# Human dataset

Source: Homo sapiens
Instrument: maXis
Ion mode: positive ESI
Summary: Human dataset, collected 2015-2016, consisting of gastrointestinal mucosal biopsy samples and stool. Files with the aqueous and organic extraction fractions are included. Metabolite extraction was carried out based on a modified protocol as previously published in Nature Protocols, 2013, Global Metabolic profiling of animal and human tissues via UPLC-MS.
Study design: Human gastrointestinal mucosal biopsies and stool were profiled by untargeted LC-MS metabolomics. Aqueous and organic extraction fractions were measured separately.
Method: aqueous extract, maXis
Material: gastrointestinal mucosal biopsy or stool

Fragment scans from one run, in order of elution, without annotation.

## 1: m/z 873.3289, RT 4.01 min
S over 20%: 592.1825 315.1116 232.1093 230.0582 212.1022 191.0475 174.0576 169.1325 146.0631 129.1019.

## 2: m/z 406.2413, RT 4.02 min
S over 20%: 229.1274 215.1012 187.1069 173.1264 171.1486 142.1036 129.1010 120.0792. M 5 to 20%: 248.1613 170.0784.

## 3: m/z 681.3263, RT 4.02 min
S over 20%: 512.2193 511.2209 313.1208 237.1218 199.1060 187.1441 181.0963 171.1108 136.0751 129.1030.

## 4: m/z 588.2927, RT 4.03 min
S over 20%: 516.2941 235.1431 136.0748. M 5 to 20%: 517.2977 263.1370 254.1600 237.1334 231.1236 213.0843 137.0784.

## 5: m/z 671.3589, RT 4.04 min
S over 20%: 657.3853 588.2984 587.2964 516.2585 457.2740 284.1573 204.1323 169.1334 129.1004 110.0693.

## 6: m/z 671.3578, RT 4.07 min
S over 20%: 587.2957 517.2554 516.2552 457.2772 204.1342 200.1395 171.1142 169.1321 129.1031 120.0778.

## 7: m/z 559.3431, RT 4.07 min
S over 20%: 410.2350 315.1651 297.1538 287.1689 235.0797 228.1332 183.1488 173.1278 171.1132 110.0704.

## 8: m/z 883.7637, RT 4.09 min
S over 20%: 315.1115 174.0573 146.0627 129.1018. M 5 to 20%: 289.0859 232.1109 212.1025 200.1387 191.0463 163.0530.

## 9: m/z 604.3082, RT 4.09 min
S over 20%: 305.1812 248.1555 242.1094 230.1508 229.1199 227.1132 215.1374 143.1149 136.0751 129.1018.

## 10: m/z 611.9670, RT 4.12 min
S over 20%: 265.1176 237.1225 235.1184 110.0704. M 5 to 20%: 238.1247 207.1225 166.0599 147.1123 136.0750 120.0806.

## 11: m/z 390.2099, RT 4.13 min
S over 20%: 243.1102 225.1009 195.0865 175.1213 169.1324 167.0822 156.0761 127.0880 120.0795 110.0715.

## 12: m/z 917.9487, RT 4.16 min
S over 20%: 917.9525 712.3580 711.8526 663.8282 589.7859 265.1174 237.1237 235.1142 207.1243 110.0705.

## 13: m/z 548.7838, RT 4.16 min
S over 20%: 159.1121 129.1018. M 5 to 20%: 309.1183 216.1331 212.1026 209.0920 195.0758 187.1063 186.1231 184.1056.

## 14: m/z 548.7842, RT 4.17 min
S over 20%: 187.1064 159.1117 129.1017. M 5 to 20%: 216.1339 212.1029 209.0921 195.0753 184.1073 160.1158 120.0802.

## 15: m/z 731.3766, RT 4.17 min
S over 20%: 731.3810 340.1971 187.1062 159.1117 129.1016. M 5 to 20%: 264.0980 216.1346 212.1021 186.1236 171.1135.

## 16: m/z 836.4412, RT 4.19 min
S over 20%: 357.2098 286.1753 197.1278 173.1259 169.1317. M 5 to 20%: 671.8326 499.2821 268.1626 265.1574 169.0949.

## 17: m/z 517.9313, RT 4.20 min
S over 20%: 231.0600 216.1319 215.1016 201.1226 187.1079 186.1214 169.0971 150.0572 129.1015 120.0806.

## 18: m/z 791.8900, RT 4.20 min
S over 20%: 789.4258 298.1724 216.0977 207.0979 200.1410 188.1022 171.0767 136.0742 129.1012 101.0727.

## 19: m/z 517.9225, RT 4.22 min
S over 20%: 240.1291 216.1289 203.0601 201.1185 200.1348 195.1073 173.0874 166.0832 129.0989 120.0776.

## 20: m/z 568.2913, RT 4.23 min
S over 20%: 471.3160 229.1121 226.1495 191.0814 159.0716 136.0720 131.0750 129.0998 120.0765. M 5 to 20%: 110.0686.

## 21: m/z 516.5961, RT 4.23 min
S over 20%: 239.1437 226.1139 215.1338 201.1192 173.0874 166.0829 136.0729 129.0981 120.0785 102.0510.

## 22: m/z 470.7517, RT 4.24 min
S over 20%: 201.1181 187.1062 171.1100 167.0846 147.1086 130.0603 129.0979 121.0804 120.0779 103.0510.

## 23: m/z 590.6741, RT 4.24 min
S over 20%: 371.2150 258.1020 242.1853 227.0975 211.1360 185.1584 185.0872 171.1082 169.1305 129.0997.

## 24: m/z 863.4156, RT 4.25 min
S over 20%: 453.2240 373.1926 325.1716 272.1487 243.0992 211.1353 201.1145 183.1411 173.1209 173.0833.

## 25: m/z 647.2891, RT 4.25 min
S over 20%: 276.1211 242.1048 217.1224 129.0950 120.0757. M 5 to 20%: 643.9851 460.1987 432.2009 262.1439 213.0762.

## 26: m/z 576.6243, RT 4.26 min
S over 20%: 283.1611 246.1697 226.1453 215.1272 212.0939 187.1002 184.1004 173.1205 129.0969 120.0768.

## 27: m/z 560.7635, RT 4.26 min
S over 20%: 514.2601 513.2578 496.2247 268.1301 203.1285 132.0963 129.0962 120.0755 110.0660 102.0508.

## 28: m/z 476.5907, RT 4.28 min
S over 20%: 404.2353 276.1439 258.1353 240.1246 187.0639 185.0853 173.1216 167.0761 157.0912 129.0974.

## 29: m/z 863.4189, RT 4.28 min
S over 20%: 373.1927 325.1737 272.1497 243.0981 211.1355 201.1152 183.1418 173.1216. M 5 to 20%: 453.2295 342.1665.

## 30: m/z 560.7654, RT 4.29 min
S over 20%: 514.2629 268.1272 203.1308 187.1000 141.0959 132.0966 129.0966 120.0759 110.0673 102.0485.
